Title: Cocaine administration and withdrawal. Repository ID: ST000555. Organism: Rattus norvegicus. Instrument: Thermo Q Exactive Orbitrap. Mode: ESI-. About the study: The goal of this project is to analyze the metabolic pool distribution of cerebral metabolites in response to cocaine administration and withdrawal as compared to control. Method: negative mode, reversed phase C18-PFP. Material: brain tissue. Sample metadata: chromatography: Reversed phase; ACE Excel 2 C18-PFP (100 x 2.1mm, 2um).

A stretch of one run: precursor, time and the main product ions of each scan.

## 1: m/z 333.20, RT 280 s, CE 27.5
205.15 [8]
217.10 [4]
283.25 [5]
285.15 [49]
287.11 [100]
288.18 [16]
315.21 [5]

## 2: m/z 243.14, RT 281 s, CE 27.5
125.01 [100]
169.08 [21]

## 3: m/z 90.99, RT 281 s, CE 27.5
58.97 [4]
70.88 [5]
88.99 [3]
90.97 [100]

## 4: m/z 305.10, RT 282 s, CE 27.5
261.07 [4]
263.06 [4]
277.10 [100]
278.03 [18]

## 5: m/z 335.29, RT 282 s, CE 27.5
271.28 [5]
273.15 [100]
274.35 [21]
291.25 [23]
292.24 [5]
294.98 [17]
299.19 [6]
317.24 [63]
318.24 [16]

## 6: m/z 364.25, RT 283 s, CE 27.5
246.11 [99]
247.13 [11]
290.29 [9]
319.03 [8]
320.21 [100]
321.24 [14]

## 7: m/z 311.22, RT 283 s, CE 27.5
249.19 [100]
250.17 [14]
268.03 [4]
293.22 [53]
294.15 [10]

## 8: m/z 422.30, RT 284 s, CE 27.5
124.04 [38]
150.95 [7]
203.05 [15]
232.19 [31]
256.04 [47]
257.21 [9]
314.23 [6]
316.08 [100]
317.21 [16]
378.11 [8]
403.15 [8]
404.15 [7]
405.20 [7]
407.36 [6]

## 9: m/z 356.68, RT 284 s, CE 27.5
281.20 [7]
294.43 [5]
295.06 [16]
297.24 [47]
311.20 [7]
312.42 [18]
313.31 [25]
314.18 [100]
337.20 [6]
338.40 [9]
339.24 [31]

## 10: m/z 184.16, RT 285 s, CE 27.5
88.99 [30]
93.11 [8]
96.95 [14]
100.88 [11]
108.96 [32]
123.09 [9]
138.99 [100]
140.98 [16]
143.03 [13]
155.06 [16]
164.04 [18]
165.04 [58]
165.98 [17]
167.06 [15]

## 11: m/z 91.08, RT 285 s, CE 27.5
58.96 [3]
70.95 [8]
88.95 [4]
90.90 [100]

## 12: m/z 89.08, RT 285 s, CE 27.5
87.97 [8]
88.90 [100]

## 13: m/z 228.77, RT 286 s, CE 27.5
167.18 [7]
184.62 [43]
188.98 [100]
211.20 [7]

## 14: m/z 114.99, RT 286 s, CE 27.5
70.96 [11]
96.98 [2]
115.04 [100]

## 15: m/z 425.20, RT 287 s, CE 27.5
381.17 [100]
382.07 [28]

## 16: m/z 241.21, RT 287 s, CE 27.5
141.08 [79]
195.19 [8]
196.07 [8]
197.16 [11]
198.08 [4]
223.19 [100]
224.08 [19]
224.96 [9]

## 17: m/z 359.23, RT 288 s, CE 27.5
203.08 [8]
217.20 [5]
271.24 [8]
281.30 [6]
297.25 [100]
298.19 [21]
315.26 [77]
316.21 [18]
341.23 [40]
342.27 [10]

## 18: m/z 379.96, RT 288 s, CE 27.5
347.93 [100]

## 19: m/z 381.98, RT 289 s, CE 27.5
349.00 [30]
349.98 [100]

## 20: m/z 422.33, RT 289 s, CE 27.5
123.98 [22]
203.05 [6]
232.16 [16]
256.03 [24]
316.15 [100]
317.23 [15]

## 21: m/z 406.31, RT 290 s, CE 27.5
288.19 [40]
289.24 [6]
332.05 [27]
362.22 [100]
363.35 [18]

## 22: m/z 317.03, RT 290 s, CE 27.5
255.28 [5]
272.17 [43]
273.18 [100]

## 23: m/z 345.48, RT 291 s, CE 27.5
271.29 [4]
280.43 [50]
281.45 [100]
282.48 [60]
283.39 [6]
324.45 [17]
325.42 [32]
326.46 [21]

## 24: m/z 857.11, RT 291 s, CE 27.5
836.07 [8]
838.01 [6]
840.27 [88]
841.12 [5]
842.20 [30]
842.95 [5]
844.55 [100]

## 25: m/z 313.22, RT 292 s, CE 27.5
251.19 [100]
252.25 [15]
295.18 [50]
296.28 [8]

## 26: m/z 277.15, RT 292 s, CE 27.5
205.13 [45]
206.18 [4]
221.06 [7]
233.14 [100]
234.19 [7]

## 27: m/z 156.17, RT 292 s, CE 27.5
86.92 [6]
99.09 [5]
101.01 [4]
109.07 [3]
111.14 [34]
112.95 [13]
114.15 [3]
114.96 [3]
124.93 [13]
127.05 [5]
137.04 [12]
137.81 [4]
138.98 [22]
156.27 [100]

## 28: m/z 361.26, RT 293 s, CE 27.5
299.22 [100]
300.25 [21]
317.22 [21]
318.31 [5]
343.23 [43]
344.25 [9]

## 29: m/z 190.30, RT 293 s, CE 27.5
190.17 [100]

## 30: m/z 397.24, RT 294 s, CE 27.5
277.28 [100]
278.19 [12]
323.18 [10]
334.41 [18]
336.44 [33]
352.31 [10]
353.25 [19]
354.78 [9]
362.23 [11]
364.45 [11]
365.39 [9]
378.21 [26]
379.09 [14]
380.39 [16]

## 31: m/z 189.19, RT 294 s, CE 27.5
170.12 [3]
189.47 [100]

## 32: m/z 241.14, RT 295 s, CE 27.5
111.09 [7]
128.93 [100]
195.19 [4]
197.31 [4]
223.12 [77]

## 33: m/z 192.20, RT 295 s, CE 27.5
171.31 [5]
192.22 [100]

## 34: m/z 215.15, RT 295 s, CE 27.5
169.08 [35]
170.10 [5]
171.10 [8]
179.10 [6]
195.12 [4]
197.11 [100]
198.17 [14]

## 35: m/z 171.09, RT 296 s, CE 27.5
127.05 [1]
153.11 [1]
171.03 [100]

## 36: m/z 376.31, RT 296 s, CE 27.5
234.18 [7]
257.14 [8]
301.17 [24]
311.03 [6]
314.26 [13]
331.25 [9]
332.16 [10]
343.19 [50]
344.27 [12]
357.23 [14]
358.29 [100]
359.25 [35]
360.10 [19]
361.15 [6]

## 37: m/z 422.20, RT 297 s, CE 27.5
123.98 [38]
203.07 [20]
232.12 [22]
256.00 [32]
314.32 [5]
316.09 [100]
317.26 [13]
377.20 [6]
406.43 [6]

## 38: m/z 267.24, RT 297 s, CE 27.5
84.97 [5]
157.09 [13]
167.08 [9]
169.07 [12]
179.10 [100]
180.17 [11]
181.12 [22]
195.17 [10]
205.19 [5]
223.07 [50]
224.19 [10]
249.14 [57]
250.14 [5]
267.21 [4]

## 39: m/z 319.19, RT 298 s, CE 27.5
257.25 [8]
275.33 [18]
285.22 [5]
301.21 [100]
302.18 [20]

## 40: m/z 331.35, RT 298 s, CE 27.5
313.30 [100]
314.24 [25]
331.33 [5]

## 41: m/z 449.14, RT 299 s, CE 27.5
243.03 [24]
285.29 [5]
355.17 [4]
385.22 [100]
386.20 [21]
404.32 [9]
431.13 [9]

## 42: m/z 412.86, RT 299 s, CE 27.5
369.00 [100]

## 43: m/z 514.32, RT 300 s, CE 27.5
353.37 [6]
354.32 [1]
369.32 [2]
370.30 [1]
371.39 [2]
412.34 [1]
414.33 [1]
430.33 [2]
432.52 [2]
450.55 [2]
495.55 [1]
496.31 [7]
497.43 [2]
514.28 [100]

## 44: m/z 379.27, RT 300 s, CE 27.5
113.05 [29]
143.11 [11]
158.96 [14]
221.87 [22]
235.22 [12]
236.22 [100]
253.21 [14]
255.05 [36]
264.24 [16]
305.70 [43]
335.28 [26]
336.43 [10]
346.56 [15]
348.19 [20]

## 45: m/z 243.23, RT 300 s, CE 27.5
99.09 [7]
127.12 [14]
158.14 [4]
197.11 [100]
198.18 [14]
207.14 [15]
223.14 [19]
224.20 [26]
225.18 [20]
243.11 [6]

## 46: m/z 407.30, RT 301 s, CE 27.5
251.17 [5]
289.20 [10]
325.27 [7]
327.32 [11]
343.29 [75]
344.26 [18]
345.27 [100]
346.30 [21]
353.20 [15]
371.21 [12]
389.30 [8]

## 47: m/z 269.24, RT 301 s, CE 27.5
169.04 [39]
171.15 [9]
197.07 [7]
223.23 [14]
224.21 [4]
251.16 [100]
252.26 [9]

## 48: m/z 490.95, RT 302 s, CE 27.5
359.44 [5]
397.14 [5]
407.30 [17]
428.29 [5]
429.25 [78]
434.17 [6]
446.49 [13]
447.22 [8]
448.49 [6]
459.18 [9]
472.41 [11]
473.26 [100]
474.36 [5]
491.29 [5]

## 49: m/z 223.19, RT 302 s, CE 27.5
96.04 [15]
124.00 [11]
141.04 [100]
195.07 [10]
205.06 [8]
223.07 [5]

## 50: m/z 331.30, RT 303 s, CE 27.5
313.23 [100]
314.29 [24]
331.25 [5]

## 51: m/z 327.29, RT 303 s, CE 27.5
197.08 [4]
251.26 [7]
265.20 [37]
277.27 [4]
281.87 [4]
282.93 [4]
295.20 [100]
296.23 [21]
297.24 [9]
308.55 [7]
309.23 [22]

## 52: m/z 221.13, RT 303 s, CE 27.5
123.07 [5]
177.07 [100]
203.07 [8]

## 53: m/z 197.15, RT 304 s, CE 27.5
153.03 [3]
165.01 [5]
179.13 [23]
180.16 [1]
197.08 [100]

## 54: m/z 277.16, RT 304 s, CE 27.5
205.19 [60]
233.13 [100]

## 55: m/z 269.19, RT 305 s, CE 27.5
127.06 [6]
139.12 [8]
140.92 [36]
155.08 [6]
157.01 [23]
223.17 [5]
225.23 [26]
226.18 [5]
251.21 [100]

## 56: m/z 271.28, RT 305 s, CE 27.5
209.16 [7]
211.34 [30]
212.23 [5]
225.14 [70]
226.15 [31]
227.12 [5]
252.19 [30]
253.18 [100]
254.23 [20]
269.21 [6]

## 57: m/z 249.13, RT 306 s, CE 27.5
205.19 [100]
206.08 [4]

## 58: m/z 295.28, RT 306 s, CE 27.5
185.05 [44]
186.12 [5]
189.00 [12]
237.20 [9]
251.23 [16]
277.17 [100]
278.19 [18]

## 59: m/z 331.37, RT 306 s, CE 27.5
313.26 [100]
314.31 [22]
331.21 [5]

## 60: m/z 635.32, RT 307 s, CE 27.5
253.19 [4]
306.94 [12]
381.02 [5]
407.22 [100]
408.27 [16]
463.27 [8]
481.21 [25]
482.37 [5]
543.19 [14]

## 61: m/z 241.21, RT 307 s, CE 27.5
141.05 [100]

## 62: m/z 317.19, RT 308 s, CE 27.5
273.09 [100]

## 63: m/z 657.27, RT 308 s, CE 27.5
245.04 [33]
253.19 [11]
328.98 [44]
403.04 [7]
481.27 [100]
482.39 [18]
565.22 [50]
566.19 [11]

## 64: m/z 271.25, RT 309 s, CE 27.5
127.11 [16]
141.09 [5]
225.14 [63]
226.24 [15]
253.18 [100]
254.31 [16]

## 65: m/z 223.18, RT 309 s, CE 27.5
179.14 [6]
205.18 [100]
223.14 [37]

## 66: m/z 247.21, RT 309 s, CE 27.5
149.10 [9]
203.11 [100]

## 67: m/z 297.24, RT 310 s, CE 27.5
169.00 [18]
179.02 [7]
182.99 [4]
185.18 [5]
197.05 [41]
198.15 [5]
209.11 [4]
237.24 [7]
251.29 [14]
278.47 [9]
279.21 [100]
280.21 [16]

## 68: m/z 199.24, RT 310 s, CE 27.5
181.09 [1]
199.16 [100]

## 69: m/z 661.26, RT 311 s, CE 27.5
245.16 [6]
307.00 [6]
433.17 [100]
434.26 [15]
489.24 [9]
507.31 [25]
508.31 [4]
569.17 [9]

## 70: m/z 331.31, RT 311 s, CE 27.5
279.22 [5]
313.27 [100]
314.31 [22]
331.27 [5]

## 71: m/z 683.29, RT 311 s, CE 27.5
245.11 [29]
279.20 [10]
329.04 [44]
403.02 [5]
507.31 [100]
508.30 [21]
591.29 [52]
592.23 [12]

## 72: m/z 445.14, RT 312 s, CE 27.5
221.18 [18]
313.28 [7]
388.25 [100]

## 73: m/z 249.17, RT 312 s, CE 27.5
150.97 [4]
205.27 [100]
231.22 [15]

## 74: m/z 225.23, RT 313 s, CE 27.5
181.09 [1]
207.10 [4]
225.09 [100]

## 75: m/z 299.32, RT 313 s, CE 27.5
167.10 [5]
169.15 [7]
183.06 [32]
184.02 [34]
185.03 [25]
186.10 [5]
239.17 [14]
253.24 [66]
254.30 [16]
280.58 [15]
281.26 [100]
282.25 [20]
297.45 [11]
299.21 [5]

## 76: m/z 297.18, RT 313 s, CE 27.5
139.11 [9]
155.12 [7]
182.92 [100]
184.05 [13]
197.92 [6]
212.01 [5]
225.15 [4]
233.30 [4]
253.21 [32]
254.23 [4]
279.25 [6]
297.12 [13]

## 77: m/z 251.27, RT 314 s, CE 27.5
206.04 [100]
207.16 [8]
232.18 [11]
248.10 [5]

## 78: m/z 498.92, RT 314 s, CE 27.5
225.15 [18]
249.17 [100]
351.19 [7]
425.32 [26]
426.45 [23]
428.41 [9]
437.54 [15]
438.80 [6]
441.27 [6]
454.63 [17]
455.44 [10]
479.44 [9]
480.65 [21]
481.54 [8]

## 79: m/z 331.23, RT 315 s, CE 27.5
313.24 [100]
314.36 [24]
331.22 [5]

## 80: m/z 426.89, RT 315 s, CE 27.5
213.28 [68]
319.24 [100]
320.35 [33]
321.38 [6]
355.29 [5]
363.37 [6]
364.64 [6]
368.26 [18]
369.34 [10]
382.20 [11]
383.19 [10]
407.44 [9]
408.39 [5]
409.37 [6]

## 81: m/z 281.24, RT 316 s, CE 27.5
94.80 [7]
97.00 [10]
126.93 [7]
189.75 [6]
223.24 [5]
237.07 [29]
251.38 [5]
261.08 [16]
262.65 [23]
263.26 [100]
264.22 [24]
281.22 [89]

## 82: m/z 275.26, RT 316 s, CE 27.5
177.13 [14]
231.14 [100]
257.23 [6]

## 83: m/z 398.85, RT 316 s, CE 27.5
257.17 [13]
285.00 [25]
298.15 [5]
327.23 [29]
343.19 [10]
354.26 [6]
355.31 [100]
371.15 [70]

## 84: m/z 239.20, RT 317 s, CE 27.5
96.94 [2]
221.23 [20]
222.26 [2]
239.15 [100]

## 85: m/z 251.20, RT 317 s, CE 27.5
215.19 [6]
233.18 [100]
234.21 [11]
251.20 [13]

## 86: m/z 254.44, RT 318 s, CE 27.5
210.95 [21]
233.23 [5]
234.40 [29]
235.50 [21]
254.42 [100]

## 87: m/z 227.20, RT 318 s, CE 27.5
209.12 [5]
227.16 [100]

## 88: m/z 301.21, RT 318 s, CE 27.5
203.19 [5]
257.26 [100]

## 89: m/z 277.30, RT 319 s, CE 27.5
179.14 [6]
233.21 [100]
234.33 [12]
257.25 [5]
259.17 [32]
260.22 [4]
275.14 [5]

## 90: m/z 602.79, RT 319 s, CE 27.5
203.05 [6]
257.28 [30]
258.25 [6]
277.16 [71]
278.27 [14]
301.24 [100]
302.33 [14]

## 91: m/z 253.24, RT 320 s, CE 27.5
235.19 [12]
236.30 [1]
253.21 [100]
